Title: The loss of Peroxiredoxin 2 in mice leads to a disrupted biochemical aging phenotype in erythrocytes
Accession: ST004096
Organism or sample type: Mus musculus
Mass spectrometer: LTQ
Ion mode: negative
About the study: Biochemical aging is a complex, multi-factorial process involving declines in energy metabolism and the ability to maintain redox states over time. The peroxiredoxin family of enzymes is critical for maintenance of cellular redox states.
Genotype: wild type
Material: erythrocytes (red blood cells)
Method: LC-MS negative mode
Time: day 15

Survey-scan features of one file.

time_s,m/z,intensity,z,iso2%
325,357.3,9.6e3,-,-
325,438.5,8.9e3,-,-
325,258.4,8.9e3,-,-
325,506.9,6.6e3,-,-
325,773.6,6.6e3,-,-
325,514.6,6.6e3,-,-
325,336.3,6.0e3,-,-
325,598.6,5.4e3,-,-
325,850.5,5.3e3,-,-
325,202.3,4.8e3,-,-
325,493.2,4.6e3,-,-
325,722.5,3.8e3,-,-
325,891.6,3.0e3,-,-
325,372.2,1.4e4,-,-
325,636.8,1.2e4,1,-
325,599.3,1.2e4,1,-
325,391.3,1.0e4,-,-
325,357.0,9.2e3,-,-
325,374.2,8.5e3,-,-
325,573.0,8.1e3,-,-
325,499.3,7.9e3,-,-
325,433.0,7.0e3,-,-
325,558.4,4.4e3,-,-
325,630.5,4.3e3,-,-
325,494.1,3.7e3,-,-
326,348.3,1.5e4,-,-
326,395.3,1.5e4,-,-
326,582.3,1.0e4,-,-
326,584.7,9.2e3,-,-
326,460.5,8.2e3,-,-
326,452.5,8.0e3,-,-
326,811.4,7.2e3,-,-
326,750.5,6.4e3,-,-
326,638.5,6.3e3,1,-
326,583.6,6.0e3,-,-
326,488.2,4.9e3,-,-
326,911.6,4.8e3,-,-
326,597.4,4.1e3,-,-
326,611.0,3.0e3,-,-
326,369.2,1.2e4,1,-
326,324.5,8.8e3,-,-
326,837.6,8.7e3,-,-
326,111.2,7.1e3,-,-
326,846.5,6.4e3,-,-
326,422.9,5.7e3,-,-
326,642.4,5.0e3,-,-
326,428.2,3.6e3,-,-
327,719.6,1.3e4,-,-
327,858.5,1.1e4,-,-
327,645.6,7.5e3,-,-
327,861.5,7.2e3,-,-
327,443.2,6.6e3,-,-
327,708.9,6.6e3,-,-
327,308.3,6.4e3,-,-
327,432.4,6.4e3,-,-
327,592.4,6.2e3,-,-
327,543.1,4.1e3,-,-
327,788.4,3.1e3,-,-
327,648.6,1.2e4,-,-
327,412.8,1.2e4,-,-
327,650.6,1.1e4,-,-
327,460.7,9.4e3,-,-
327,477.4,8.1e3,-,-
327,472.2,7.6e3,-,-
327,660.9,7.2e3,-,-
327,799.9,3.9e3,-,-
327,730.8,3.5e3,-,-
327,710.5,3.3e3,-,-
327,442.3,1.1e4,-,-
327,414.1,1.0e4,-,-
327,720.7,1.0e4,-,-
327,651.0,9.4e3,-,-
327,448.6,9.3e3,-,-
327,571.4,7.1e3,-,-
327,838.6,6.5e3,-,-
327,504.2,5.9e3,-,-
327,539.8,3.5e3,-,-
328,505.3,9.8e3,-,-
328,206.3,7.9e3,-,-
328,194.2,7.2e3,-,-
328,478.4,7.2e3,-,-
328,290.1,7.2e3,-,-
328,553.8,6.0e3,-,-
328,358.3,5.8e3,-,-
328,261.6,5.3e3,-,-
328,224.2,5.0e3,-,-
328,870.3,8.2e3,-,-
328,712.6,3.7e3,-,-
328,578.6,2.8e3,-,-
328,102.2,1.4e4,-,-
328,415.4,1.3e4,-,-
328,819.8,1.1e4,-,-
328,477.9,1.1e4,-,-
328,230.2,1.1e4,-,-
328,312.5,1.0e4,-,-
328,523.4,1.0e4,-,-
328,382.5,1.0e4,-,-
328,454.7,9.5e3,-,-
328,500.2,8.9e3,-,-
328,762.6,8.2e3,-,-
328,543.4,6.8e3,-,-
328,470.0,6.3e3,-,-
328,370.2,5.5e3,-,-
328,742.4,4.6e3,-,-
328,625.4,4.2e3,-,-
328,776.5,3.2e3,-,-
328,466.4,3.1e3,-,-
329,383.4,1.4e4,-,-
329,573.5,1.3e4,-,-
329,375.3,1.3e4,-,-
329,529.2,1.1e4,-,-
329,379.4,9.9e3,-,-
329,509.1,9.7e3,-,-
329,449.4,7.8e3,-,-
329,586.5,7.6e3,-,-
329,544.4,6.1e3,-,-
329,721.6,5.7e3,-,-
329,558.3,5.4e3,-,-
329,530.7,4.7e3,-,-
329,611.4,4.5e3,-,-
329,585.3,3.4e3,-,-
329,843.9,1.3e4,-,-
329,513.6,1.3e4,-,-
329,518.5,1.2e4,-,-
329,835.6,1.1e4,-,-
329,420.0,1.1e4,-,-
329,533.3,9.9e3,-,-
329,155.1,9.7e3,-,-
329,572.4,9.2e3,-,-
329,637.3,7.9e3,-,-
329,503.4,7.0e3,-,-
329,664.7,6.5e3,-,-
329,493.4,6.4e3,-,-
329,204.2,5.8e3,-,-
329,723.4,5.7e3,-,-
329,765.5,5.7e3,-,-
329,220.2,4.5e3,-,-
329,192.2,4.1e3,-,-
330,597.9,1.5e4,-,-
330,877.7,1.4e4,-,-
330,114.2,9.6e3,-,-
330,859.8,9.4e3,-,-
330,773.6,9.3e3,-,-
330,412.4,9.0e3,-,-
330,362.6,7.1e3,-,-
330,862.3,6.6e3,-,-
330,498.3,5.5e3,-,-
330,390.5,6.7e3,-,-
330,492.4,6.5e3,-,-
330,482.3,5.8e3,-,-
330,728.5,5.3e3,-,-
330,805.2,5.2e3,-,-
330,903.4,5.0e3,-,-
330,272.2,4.3e3,-,-
330,910.5,3.3e3,-,-
330,515.2,3.1e3,-,-
330,918.2,3.0e3,-,-
330,584.1,1.4e4,-,-
330,440.3,1.1e4,-,-
330,819.2,7.6e3,-,-
330,289.3,6.4e3,-,-
330,731.6,6.1e3,-,-
330,889.8,5.5e3,-,-
330,902.6,5.5e3,-,-
330,906.5,4.0e3,-,-
331,422.8,1.5e4,-,-
331,465.5,9.9e3,-,-
331,591.6,9.4e3,-,-
331,377.3,9.2e3,-,-
331,433.3,9.0e3,-,-
331,563.8,8.0e3,-,-
331,197.2,7.3e3,-,-
331,849.4,6.5e3,-,-
331,216.2,4.6e3,-,-
331,765.7,4.3e3,-,-
331,356.4,1.4e4,-,-
331,201.2,1.3e4,-,-
331,330.3,1.2e4,-,-
331,400.1,8.1e3,-,-
331,176.2,6.8e3,-,-
331,429.1,6.7e3,-,-
331,363.2,6.3e3,-,-
331,690.6,5.3e3,-,-
331,868.4,5.2e3,-,-
331,290.3,4.4e3,-,-
331,616.2,3.3e3,-,-
331,659.6,1.0e4,-,-
331,506.3,8.4e3,-,-
331,245.2,7.6e3,-,-
331,434.4,6.5e3,-,-
331,626.5,5.6e3,-,-
331,362.3,5.1e3,-,-
331,238.2,4.7e3,-,-
331,589.7,3.5e3,-,-
332,315.3,1.4e4,-,-
332,884.6,1.3e4,-,-
332,360.3,1.3e4,-,-
332,408.4,9.7e3,-,-
332,210.2,8.9e3,-,-
332,519.5,8.1e3,-,-
332,520.4,7.9e3,-,-
332,550.6,7.0e3,-,-
332,264.2,5.8e3,-,-
332,612.5,3.7e3,-,-
332,516.2,2.9e3,-,-
332,846.3,1.1e4,-,-
332,506.8,8.8e3,-,-
332,566.6,7.9e3,-,-
332,402.0,7.3e3,-,-
332,174.1,6.2e3,-,-
332,676.0,5.9e3,-,-
332,222.2,4.7e3,-,-
332,444.2,4.4e3,-,-
332,488.7,4.4e3,-,-
332,678.8,4.2e3,-,-
332,697.1,3.6e3,-,-
332,655.5,3.1e3,-,-
332,341.3,1.3e4,-,-
332,645.9,1.1e4,-,-
332,861.5,1.0e4,1,-
332,178.2,1.0e4,-,-
332,310.4,7.2e3,-,-
332,848.5,6.1e3,-,-
332,223.2,6.1e3,-,-
332,455.1,5.2e3,-,-
332,160.1,5.1e3,-,-
332,575.4,3.3e3,-,-
332,674.6,3.2e3,-,-
333,461.4,1.4e4,-,-
333,419.4,1.2e4,-,-
333,392.6,1.2e4,-,-
333,440.9,8.2e3,-,-
333,666.7,7.1e3,-,-
333,637.9,6.1e3,-,-
333,456.4,5.9e3,-,-
333,872.1,5.6e3,-,-
333,368.3,5.3e3,-,-
333,702.9,4.0e3,-,-
333,799.6,3.6e3,-,-
333,432.4,3.1e3,-,-
333,427.1,1.0e4,-,-
333,460.4,9.0e3,-,-
333,638.9,7.5e3,-,-
333,503.1,5.0e3,-,-
333,743.6,4.8e3,-,-
333,433.4,4.3e3,-,-
333,236.3,3.4e3,-,-
334,791.6,1.1e4,-,-
334,732.4,1.1e4,-,-
334,374.4,8.6e3,-,-
334,414.3,7.5e3,-,-
334,618.1,6.3e3,-,-
334,680.3,6.1e3,-,-
334,823.1,5.7e3,-,-
334,388.7,4.8e3,-,-
334,110.2,3.7e3,-,-
334,430.2,3.4e3,-,-
334,892.1,3.0e3,-,-
334,208.2,1.5e4,-,-
334,620.6,1.4e4,-,-
334,883.6,1.3e4,-,-
334,821.3,1.1e4,-,-
334,887.3,8.6e3,-,-
334,296.4,8.4e3,-,-
334,663.8,7.8e3,-,-
334,384.5,7.2e3,-,-
334,665.9,5.1e3,-,-
334,562.7,4.8e3,-,-
334,556.3,4.3e3,-,-
334,595.5,3.8e3,-,-
334,876.6,1.5e4,-,-
334,280.6,1.0e4,-,-
334,371.0,8.6e3,-,-
334,324.4,8.0e3,-,-
334,593.8,7.5e3,-,-
334,193.2,5.7e3,-,-
334,450.3,5.4e3,-,-
334,484.3,5.1e3,-,-
334,453.4,4.5e3,-,-
335,857.2,1.1e4,-,-
335,709.3,6.9e3,-,-
335,643.2,6.8e3,-,-
335,788.3,6.7e3,-,-
335,196.2,6.5e3,-,-
335,720.6,6.5e3,-,-
335,676.5,5.1e3,-,-
335,775.6,4.5e3,-,-
335,706.5,4.3e3,-,-
335,682.0,3.7e3,-,-
335,748.5,3.4e3,-,-
335,104.2,1.0e4,-,-
335,885.3,9.8e3,-,-
335,448.5,8.6e3,-,-
335,180.1,8.2e3,-,-
335,804.5,7.9e3,-,-
335,499.3,5.7e3,-,-
335,438.6,5.2e3,-,-
335,486.9,3.4e3,-,-
336,441.5,1.3e4,-,-
336,260.0,7.0e3,-,-
336,904.8,5.1e3,-,-
336,905.9,4.8e3,-,-
336,546.2,3.5e3,-,-
336,162.2,8.9e3,-,-
336,415.1,8.5e3,-,-
336,507.9,6.3e3,-,-
336,652.6,4.8e3,-,-
336,541.4,3.3e3,-,-
336,400.6,1.5e4,-,-
336,648.7,1.4e4,-,-
336,477.3,1.4e4,-,-
336,434.0,1.3e4,-,-
336,649.8,1.2e4,-,-
336,410.4,1.2e4,-,-
336,116.2,1.2e4,-,-
336,382.0,1.1e4,-,-
336,393.2,8.4e3,-,-
336,571.1,6.9e3,-,-
336,537.4,6.8e3,-,-
336,752.5,6.7e3,-,-
336,118.2,4.7e3,-,-
337,436.5,1.5e4,-,-
337,574.3,1.3e4,-,-
337,482.7,1.3e4,-,-
337,138.2,1.0e4,-,-
337,240.0,9.9e3,-,-
337,479.3,9.6e3,-,-
337,742.5,8.8e3,-,-
337,743.6,8.3e3,-,-
337,575.1,8.3e3,-,-
337,712.6,8.2e3,-,-
337,128.2,8.1e3,-,-
337,467.6,7.9e3,-,-
337,771.6,6.3e3,-,-
337,798.4,5.1e3,-,-
337,535.3,4.7e3,-,-
337,204.2,4.5e3,-,-
337,854.5,1.5e4,-,-
337,420.3,1.4e4,-,-
337,531.4,1.3e4,-,-
337,497.4,1.3e4,-,-
337,595.9,1.2e4,-,-
337,275.2,1.1e4,-,-
337,188.2,1.1e4,-,-
337,265.2,1.0e4,-,-
337,850.0,9.2e3,-,-
337,361.4,8.8e3,-,-
337,486.2,8.6e3,-,-
337,408.5,8.0e3,-,-
337,889.3,7.8e3,-,-
337,291.3,7.6e3,-,-
337,428.2,7.6e3,-,-
337,427.4,7.1e3,-,-
337,563.4,6.4e3,-,-
337,969.1,4.4e3,-,-
338,617.3,1.6e4,-,-
338,784.5,1.5e4,-,-
338,117.1,1.3e4,-,-
338,480.4,1.2e4,-,-
338,353.3,1.2e4,-,-
338,765.4,1.1e4,-,-
338,879.2,1.1e4,-,-
338,415.4,1.1e4,-,-
338,237.3,1.0e4,-,-
338,114.2,9.9e3,-,-
338,433.3,9.7e3,-,-
338,902.6,9.2e3,-,-
338,376.6,8.4e3,-,-
338,802.6,7.3e3,-,-
338,263.3,7.2e3,-,-
338,939.9,4.9e3,-,-
338,464.4,1.3e4,-,-
338,740.5,1.1e4,1,-
338,878.2,1.0e4,-,-
338,544.3,7.9e3,-,-
338,469.6,7.0e3,-,-
338,421.5,6.6e3,-,-
338,218.2,5.8e3,-,-
338,209.2,1.3e4,-,-
338,903.9,9.4e3,-,-
338,860.5,8.8e3,-,-
338,556.2,8.4e3,-,-
339,876.8,1.5e4,-,-
339,395.0,1.4e4,-,-
339,212.2,1.3e4,-,-
339,570.1,1.2e4,-,-
339,605.7,1.1e4,-,-
339,326.4,1.0e4,-,-
339,432.3,7.5e3,-,-
339,386.8,6.3e3,-,-
339,721.5,5.7e3,-,-
339,276.3,5.6e3,-,-
339,628.8,1.5e4,1,-
339,407.5,1.4e4,-,-
339,423.2,1.2e4,-,-
339,189.4,1.2e4,-,-
339,847.6,1.1e4,-,-
339,493.5,6.0e3,-,-
339,694.3,5.5e3,-,-
339,217.2,5.4e3,-,-
